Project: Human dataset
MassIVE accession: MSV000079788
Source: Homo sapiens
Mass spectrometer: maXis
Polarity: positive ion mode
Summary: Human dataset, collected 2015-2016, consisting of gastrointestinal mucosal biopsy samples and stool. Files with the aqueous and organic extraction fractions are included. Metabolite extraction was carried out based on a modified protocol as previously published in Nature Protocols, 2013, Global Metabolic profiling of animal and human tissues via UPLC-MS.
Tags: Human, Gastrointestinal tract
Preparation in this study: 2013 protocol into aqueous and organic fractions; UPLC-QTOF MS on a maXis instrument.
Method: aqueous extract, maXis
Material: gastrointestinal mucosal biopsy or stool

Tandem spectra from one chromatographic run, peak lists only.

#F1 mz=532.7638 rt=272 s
110.0702 100
284.1364 78
256.1443 56
159.0894 54
386.1775 54
156.0771 52
275.1247 51
254.1247 41
129.1006 37
499.2616 30
167.0808 30
212.1024 30
293.1353 29
369.1495 29

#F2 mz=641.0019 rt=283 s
602.0224 100
129.0997 74
173.1277 46
213.0887 38
102.0526 34
120.0816 29
226.1542 29
201.1220 29
157.0925 27
110.0728 26
603.0266 26
187.1057 26
284.1260 25
211.1435 24

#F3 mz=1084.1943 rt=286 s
216.0972 100
344.1552 73
1084.1974 43
327.1294 26
233.1222 21
105.0651 20
694.3289 20
217.0997 19
284.1230 18
156.0764 16
627.2735 15
181.0599 15
101.0720 15
316.1611 14

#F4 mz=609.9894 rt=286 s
185.1641 100
129.1000 74
120.0792 62
270.1815 47
213.1592 46
207.1136 42
171.1089 42
201.1219 36
110.0706 33
209.1056 24
607.3190 24
444.1754 23
305.1757 23
402.7275 21

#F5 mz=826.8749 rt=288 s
216.0957 100
156.0760 43
129.1015 39
187.0691 39
605.2724 38
130.0634 34
213.0820 31
159.0881 29
157.1319 27
256.1413 27
285.1380 25
344.1583 25
275.1219 25
284.1252 25

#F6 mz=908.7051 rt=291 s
274.1389 100
129.1038 57
331.1628 55
226.1196 52
240.1007 49
155.0787 48
246.1243 45
146.0897 39
213.0857 36
840.4064 36
110.0692 34
169.0962 33
141.1018 32
351.1319 31

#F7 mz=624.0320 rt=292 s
622.0289 100
540.0051 11
558.0142 4
477.9885 4
393.9694 3

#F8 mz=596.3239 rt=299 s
201.1223 100
129.1005 85
316.1358 38
229.1155 37
258.1469 36
157.0972 35
300.1533 30
211.1095 30
183.1126 28
228.1703 26
120.0838 25
104.0519 25
110.0693 25
216.0946 25

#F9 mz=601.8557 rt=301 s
177.1091 100
133.0859 81
201.1283 72
432.1257 52
111.0722 47
120.0811 43
136.0758 41
230.1219 40
185.0939 38
110.0706 38
420.7273 38
303.1368 36
272.1560 36
403.2300 33

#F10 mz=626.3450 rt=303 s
623.0298 100
624.0318 36
626.3441 21
541.0064 14
622.0234 9
129.1012 7
120.0789 7
542.0063 6
478.9886 6
393.9718 6
476.9940 6
199.1047 4
177.1101 4
479.9911 4

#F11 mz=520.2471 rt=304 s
237.1228 100
136.0744 57
110.0697 53
120.0815 44
235.1187 43
192.1042 35
166.0593 26
257.1394 25
238.1246 23
382.1763 20
400.1612 18
174.0902 17
364.1768 16
212.1209 16

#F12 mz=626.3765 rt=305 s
623.0306 100
624.0321 49
541.0065 14
622.0244 9
133.0849 8
415.9714 7
559.0173 7
177.1085 7
542.0083 6
159.0933 5
476.9954 5
479.9862 5
226.1540 5
201.1215 5

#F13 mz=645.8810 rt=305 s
144.0759 100
644.0059 90
133.0846 88
129.0998 82
177.1119 71
213.0865 64
188.1011 48
221.1346 45
110.0699 40
166.0925 38
312.1471 34
102.0664 32
171.1107 32
258.0911 31

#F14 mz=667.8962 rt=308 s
622.0283 100
623.0339 20
133.0861 14
177.1115 14
144.0771 13
188.0996 8
129.1016 8
213.0851 8
540.0010 7
124.0803 6
345.1712 6
331.1739 6
166.0907 6
576.2776 6

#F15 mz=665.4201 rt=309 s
622.0303 100
623.0342 19
110.0708 16
129.1031 14
120.0808 14
213.0837 12
508.2400 7
540.0013 7
602.0210 7
177.1090 7
441.2092 7
141.1015 7
173.0923 7
247.1283 7

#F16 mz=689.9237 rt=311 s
133.0879 100
144.0797 94
177.1163 92
540.0200 72
602.0362 60
213.0914 56
221.1423 56
129.1059 49
210.1178 40
166.0924 39
203.0684 39
226.1638 39
284.1448 37
110.0740 36

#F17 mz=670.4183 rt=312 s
622.0423 100
133.0881 38
623.0405 37
226.1585 26
223.1590 25
157.1010 24
124.0799 23
131.0741 23
129.1038 22
324.1777 22
102.0684 21
136.0650 21
120.0843 20
540.0181 20

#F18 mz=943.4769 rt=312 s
318.1727 100
279.1225 37
608.3049 32
461.2320 29
251.1246 28
943.4781 25
465.2417 24
392.2092 23
348.1437 20
479.2414 18
199.1099 18
319.1767 18
495.2155 16
330.1869 15

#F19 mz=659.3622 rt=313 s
185.1682 100
129.1051 73
120.0826 64
213.1618 38
110.0730 31
271.1859 23
235.1145 22
203.0720 21
270.1874 20
426.2671 19
159.0797 19
166.0945 18
242.1586 18
166.0627 17

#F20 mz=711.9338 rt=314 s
133.0896 100
177.1141 61
129.1044 48
144.0802 46
166.0930 45
188.1053 43
213.0888 42
155.0819 38
284.1309 37
221.1405 36
155.1028 33
120.0821 31
260.0911 26
141.1048 25

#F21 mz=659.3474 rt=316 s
129.1015 100
120.0794 55
186.1226 39
187.1425 38
401.1628 37
300.1191 32
260.1063 29
201.1275 24
215.1428 23
185.0927 22
228.1317 22
101.0717 21
227.1053 21
299.2068 21

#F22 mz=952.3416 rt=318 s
260.1178 100
129.1074 49
373.2067 43
187.1519 37
215.1489 25
201.1326 23
149.0807 23
104.0570 21
344.1964 18
243.1436 17
401.1832 17
243.0908 16
725.9631 15
383.1716 15

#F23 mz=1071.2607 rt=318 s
260.1177 100
373.2065 41
149.0802 35
187.1508 31
129.1074 29
520.2792 18
201.1312 17
344.1942 17
215.1480 14
261.1233 12
383.1725 12
242.1576 12
243.1437 11
909.8821 11

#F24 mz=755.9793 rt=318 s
177.1187 100
129.1064 74
133.0914 68
166.0958 62
144.0815 56
188.1126 54
221.1483 52
120.0873 38
181.1040 26
130.0536 26
179.1245 26
104.0567 26
228.1095 25
283.1520 25

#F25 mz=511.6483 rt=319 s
133.0909 100
177.1203 70
144.0844 50
233.0808 41
166.0981 39
204.0758 32
129.1071 30
277.1122 30
393.2238 27
349.1944 25
463.2725 23
196.1186 23
122.0719 22
221.1486 22

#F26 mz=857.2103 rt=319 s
260.1187 100
129.1078 89
187.1529 74
373.2056 44
215.1490 35
790.0127 33
149.0817 32
104.0577 29
401.1868 26
725.9661 25
229.1297 23
201.1325 23
214.1646 22
136.0819 22

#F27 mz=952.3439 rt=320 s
260.1173 100
215.1489 44
187.1527 42
129.1083 35
149.0809 33
373.2059 28
201.1319 23
344.1974 20
229.1257 17
244.1025 17
790.0193 16
104.0582 16
790.5178 15
383.1739 14

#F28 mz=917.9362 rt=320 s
217.1462 100
129.1073 60
172.1233 43
136.0824 35
245.1419 25
212.1117 16
120.0863 15
227.1144 14
325.2016 14
218.1492 13
169.1042 13
297.2055 12
166.0930 12
228.1440 11

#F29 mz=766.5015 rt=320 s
129.1077 100
120.0862 61
136.0817 38
240.1085 32
159.0983 26
110.0759 22
358.1703 19
233.1754 19
129.0711 15
155.0891 15
201.1325 15
173.1353 12
249.1351 12
201.0951 12

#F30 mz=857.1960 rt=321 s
260.1141 100
129.1068 77
187.1512 50
373.2019 42
215.1456 37
149.0780 37
104.0557 32
136.0790 28
261.1674 27
243.0873 26
300.1273 25
102.0578 25
790.4991 25
201.1292 24

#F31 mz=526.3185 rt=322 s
133.0898 100
177.1165 67
144.0806 55
393.2277 37
188.1072 37
124.0871 29
190.1303 22
102.0736 20
138.0372 20
120.0840 20
175.1025 19
166.0939 19
347.1752 18
287.1595 17

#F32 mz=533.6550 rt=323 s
133.0868 100
177.1138 82
144.0781 34
124.0821 26
188.1071 26
210.1186 24
168.1132 19
102.0674 18
331.1742 18
166.0906 17
481.2675 16
174.0720 16
129.1053 16
349.1883 15

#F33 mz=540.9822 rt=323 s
133.0875 100
177.1123 93
166.0913 75
144.0783 73
481.2617 33
435.2221 32
331.1773 30
147.0350 28
134.0885 28
196.0888 26
124.0809 26
243.1307 25
232.1275 24
463.2541 22

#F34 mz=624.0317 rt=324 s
622.0296 100
540.0054 12
477.9891 5
558.0151 3

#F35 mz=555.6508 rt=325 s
133.0846 100
177.1112 90
166.0911 38
144.0775 36
124.0786 30
147.0348 26
221.1392 25
122.0584 21
393.2060 20
463.2430 20
481.2500 20
174.0704 19
336.1485 19
146.0875 18

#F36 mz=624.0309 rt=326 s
622.0295 100
540.0056 12
477.9882 5
558.0151 3

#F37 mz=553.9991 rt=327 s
133.0846 100
177.1118 41
144.0769 28
155.0968 22
146.0904 22
168.1061 20
190.1202 16
124.0791 15
262.1242 15
102.0657 15
221.1384 14
437.2306 13
152.0578 12
175.0961 12

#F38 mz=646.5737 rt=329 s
136.0753 100
446.2587 60
120.0804 57
248.1592 51
110.0709 50
622.2927 32
266.1245 31
129.1013 30
365.1929 29
147.1126 26
337.1957 25
209.1026 24
349.2075 22
173.0916 19

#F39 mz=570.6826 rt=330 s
133.0854 100
144.0762 70
124.0812 46
177.1104 41
120.0794 32
102.0663 32
131.0736 30
188.1026 30
331.1720 24
146.0936 23
349.1883 21
497.2733 20
232.1332 20
155.1015 19

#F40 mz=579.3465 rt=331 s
133.0846 100
177.1109 61
124.0779 37
175.0944 24
146.0921 24
168.1055 21
155.0986 20
134.0901 15
181.1328 15
247.0414 14
355.0589 12
145.0835 11
161.0661 11
299.1527 11

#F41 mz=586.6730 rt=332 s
133.0853 100
177.1107 60
124.0792 39
144.0769 37
558.0243 33
155.0993 30
146.0919 27
437.2356 23
413.9836 21
148.0409 18
391.4387 17
221.1377 17
156.1049 16
525.2862 16

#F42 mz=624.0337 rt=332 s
622.0292 100
540.0052 12
477.9882 5
558.0148 4

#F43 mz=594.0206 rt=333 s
133.0844 100
177.1113 54
124.0814 31
144.0761 30
102.0679 23
131.0619 22
136.0760 21
166.0881 17
129.1348 15
353.2109 15
137.0617 14
195.0826 14
296.1952 14
490.7036 14

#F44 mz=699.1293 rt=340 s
120.0803 100
110.0707 91
201.1209 75
209.1007 64
173.1273 62
187.1440 58
169.0960 52
393.2198 43
280.1391 41
129.1016 40
394.2259 38
506.3065 37
607.3456 34
466.2684 32

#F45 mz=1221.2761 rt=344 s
245.1120 100
246.1145 15
374.1547 13
209.0918 9
1153.1290 9
223.0919 8
1045.5968 8
110.0720 8
1046.0919 8
138.0526 7
260.1063 7
217.1349 7
529.2296 7
343.1992 7

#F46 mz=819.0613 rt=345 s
318.1649 100
199.1054 40
110.0713 38
120.0803 38
171.1128 32
221.1116 29
337.1964 28
365.1917 27
282.1426 20
300.1519 18
136.0741 17
129.1019 16
319.1669 15
226.1192 15

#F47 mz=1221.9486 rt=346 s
245.1109 100
272.1618 18
246.1144 17
129.0990 15
374.1542 12
380.7100 11
341.1619 11
553.2267 10
626.2693 10
1023.5742 10
120.0779 10
187.0798 10
356.1408 10
573.1914 9

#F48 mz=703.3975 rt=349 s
173.1273 100
201.1235 74
129.1004 61
245.1824 38
272.1595 37
136.0772 36
120.0818 34
644.0133 34
273.1610 32
186.1246 29
155.0810 28
213.1159 23
414.2360 23
159.0894 22

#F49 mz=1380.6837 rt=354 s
260.1604 100
147.0773 64
389.1982 48
272.1577 43
130.0503 32
1154.1595 29
168.0861 27
275.1443 27
138.0571 25
502.2849 25
1380.6981 25
1052.0024 25
185.0906 23
261.1586 22

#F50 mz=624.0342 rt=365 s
622.0297 100
540.0054 12
477.9885 5
558.0147 4
475.9925 4

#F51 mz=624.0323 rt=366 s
622.0295 100
540.0057 12
477.9877 5
558.0157 4
393.9698 3

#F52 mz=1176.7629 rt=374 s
260.1581 100
147.0762 49
342.1280 48
136.0734 43
130.0491 27
340.1615 27
227.0991 26
543.2468 24
261.1614 23
803.4796 21
926.8432 20
455.2046 20
233.1612 19
1034.5082 19

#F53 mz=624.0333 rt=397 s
622.0297 100
540.0056 12
477.9893 5
558.0153 4

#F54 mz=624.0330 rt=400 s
622.0296 100
540.0052 12
477.9883 5
558.0161 4

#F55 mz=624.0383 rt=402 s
622.0363 100
540.0107 12
477.9931 5
558.0217 4

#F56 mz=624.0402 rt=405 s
622.0380 100
540.0128 12
477.9957 5
558.0226 4
393.9759 3

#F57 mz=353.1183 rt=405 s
195.0157 100
204.0188 43
149.0238 42
186.0084 37
223.0448 31
130.0105 29
177.0026 24
93.9890 21
167.9967 20
132.1024 18
251.0231 16
233.0137 14
207.0376 14
222.9940 13

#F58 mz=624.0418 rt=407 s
622.0380 100
540.0125 13
477.9958 5
558.0217 4

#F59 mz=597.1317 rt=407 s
299.0623 100
281.0515 93
317.0723 43
225.0452 39
300.0648 34
269.0416 32
393.0498 28
517.2870 26
149.0243 26
251.0284 25
233.0151 17
346.8903 15
197.0271 15
468.1626 15

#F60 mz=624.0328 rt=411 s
622.0295 100
540.0054 12
477.9894 5
558.0164 4

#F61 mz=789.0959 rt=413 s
129.1021 100
120.0820 91
110.0709 70
136.0747 59
141.1011 36
201.1249 35
185.1639 35
216.0988 33
298.1371 32
171.1103 30
186.1232 28
228.1359 26
185.1281 26
186.0845 26

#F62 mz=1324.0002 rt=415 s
120.0802 100
136.0741 96
284.1251 82
189.1273 70
684.8568 67
912.8121 52
913.1464 50
129.1010 49
110.0714 49
143.1157 47
226.1174 47
678.1119 46
657.0760 45
201.1235 41

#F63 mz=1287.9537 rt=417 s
136.0752 100
129.1015 93
189.1214 72
120.0797 67
284.1247 53
781.0522 47
201.1207 40
656.8414 39
183.1438 38
684.8627 38
487.7738 36
216.0974 35
227.1230 33
244.0914 31

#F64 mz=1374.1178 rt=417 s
685.1124 100
120.0805 99
136.0750 90
284.1232 89
129.1018 83
189.1230 71
285.1258 64
656.3391 63
656.5881 57
397.2073 50
200.1015 47
219.1123 45
132.1010 41
226.1562 40

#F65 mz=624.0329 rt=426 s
622.0296 100
540.0055 12
477.9885 5
475.9917 4
558.0150 3
393.9691 3

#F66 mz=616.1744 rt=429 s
616.1744 100
557.1614 38
558.1641 17
614.1758 9
129.1017 5
559.1721 4
195.1141 4
540.0085 4
555.1635 4
499.1557 4
264.1716 4
438.7500 4
475.9953 4
502.9991 4

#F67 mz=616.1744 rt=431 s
616.1744 100
557.1615 48
558.1646 19
614.1757 8
559.1627 5
555.1646 5
498.1476 3
556.1642 2
598.1667 2
499.1487 2

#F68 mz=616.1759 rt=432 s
616.1758 100
557.1621 43
558.1653 14
614.1797 7
555.1663 4
498.1496 3
559.1671 3
556.1686 2

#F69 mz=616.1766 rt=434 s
616.1762 100
557.1627 48
558.1646 16
614.1797 6
498.1483 4
555.1655 3
559.1674 3

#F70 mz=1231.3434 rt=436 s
615.1693 100
616.1713 61
1231.3455 32
571.1766 26
617.1744 15
129.1010 13
613.1727 9
120.0807 7
597.1630 6
189.1251 6
499.1751 5
618.1758 5
572.1821 5
498.1499 5

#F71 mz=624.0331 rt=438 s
622.0297 100
540.0054 12
477.9885 4
558.0154 4

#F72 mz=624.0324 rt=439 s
622.0291 100
540.0055 12
477.9890 5
558.0155 5
393.9696 4
455.9857 3

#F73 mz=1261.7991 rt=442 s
326.1704 100
794.4027 85
204.1333 72
454.2285 60
907.4835 59
314.1156 58
1091.6097 53
1020.5695 49
741.3217 48
631.3373 45
525.2634 41
908.4863 38
1092.6073 35
129.1016 35

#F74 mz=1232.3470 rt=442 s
615.1693 100
616.1736 76
1232.3467 43
571.1770 37
183.1452 25
129.1044 23
136.0764 22
572.1809 22
617.1733 22
110.0698 13
189.1238 13
499.1643 13
579.2852 13
119.0465 12

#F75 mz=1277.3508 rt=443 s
615.1685 100
616.1718 50
1232.3375 42
1231.3440 41
571.1765 23
684.8625 21
136.0741 20
284.1965 19
284.1209 19
314.1135 19
1233.3467 19
129.1034 19
613.1675 18
617.1768 17

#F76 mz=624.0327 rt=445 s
622.0294 100
540.0050 11
477.9872 5
558.0152 4
475.9916 3

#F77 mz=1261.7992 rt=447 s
326.1701 100
794.4026 80
314.1176 69
204.1332 69
183.1474 54
1020.5689 51
129.1017 49
741.3217 48
907.4857 48
454.2279 48
120.0793 47
315.1266 43
136.0747 42
1091.6089 38

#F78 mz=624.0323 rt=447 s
622.0295 100
540.0058 13
477.9874 4
558.0150 4
475.9924 3

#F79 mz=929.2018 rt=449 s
129.1010 100
136.0736 53
120.0807 38
183.1481 38
244.0919 33
110.0697 26
199.1755 25
242.1508 22
201.1237 21
325.1891 21
616.1808 20
159.0921 20
197.1287 19
227.1753 19

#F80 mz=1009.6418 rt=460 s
136.0748 100
120.0810 78
326.1699 73
315.1285 57
244.0928 54
794.4021 52
183.1489 43
217.0636 41
129.1015 37
314.1165 37
454.2304 35
242.1511 32
110.0691 32
525.2626 29

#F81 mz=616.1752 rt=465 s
616.1756 100
557.1624 56
558.1649 28
614.1791 10
498.1489 7
556.1727 4
559.1685 3
543.1515 3
555.1694 3
601.1543 3
598.1667 2
468.4789 2
564.0157 2
499.1567 2

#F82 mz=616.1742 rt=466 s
616.1743 100
557.1595 52
558.1642 18
555.1672 7
614.1813 5
559.1616 4
498.1475 4
560.1627 3
499.1494 3
540.0009 3
557.2797 2
126.9712 2
548.6753 2
558.0193 2

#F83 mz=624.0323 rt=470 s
622.0294 100
540.0050 12
477.9885 5
558.0153 5

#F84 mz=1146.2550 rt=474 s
255.0973 100
273.1074 80
386.1920 67
669.3078 47
598.2683 45
120.0817 41
515.2322 39
243.1316 33
358.1964 31
387.1927 27
247.1430 25
364.1516 25
102.0555 22
302.1478 22

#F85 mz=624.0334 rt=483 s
622.0291 100
540.0057 11
477.9882 5
558.0144 4
475.9915 4
393.9695 3

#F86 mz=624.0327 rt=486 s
622.0294 100
540.0050 13
477.9891 5
558.0151 4
455.9865 4
393.9695 4
475.9927 3

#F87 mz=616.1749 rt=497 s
616.1744 100
557.1609 33
558.1606 12
498.1523 9
334.1575 7
406.1340 6
168.0087 6
95.0641 6
104.1072 6
384.1424 6
425.1462 6
438.1839 5
457.2292 5
501.1906 5

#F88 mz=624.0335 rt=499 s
622.0287 100
540.0050 13
477.9875 5
558.0146 4

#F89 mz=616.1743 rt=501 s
616.1736 100
557.1631 48
337.2669 21
558.1604 20
614.1757 20
457.2334 16
319.1665 11
166.0959 11
238.9606 11
282.9869 11
439.1124 10
349.7343 10
111.0816 10
176.9677 10

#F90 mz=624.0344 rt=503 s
622.0294 100
540.0056 12
477.9895 5
558.0163 3
393.9700 3

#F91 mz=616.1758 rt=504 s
616.1736 100
557.1587 40
558.1688 24
283.0172 15
614.1917 12
555.1749 10
559.2482 9
516.0500 9
215.1012 8
393.2225 8
532.3024 8
183.1422 8
145.8147 8
464.8416 8
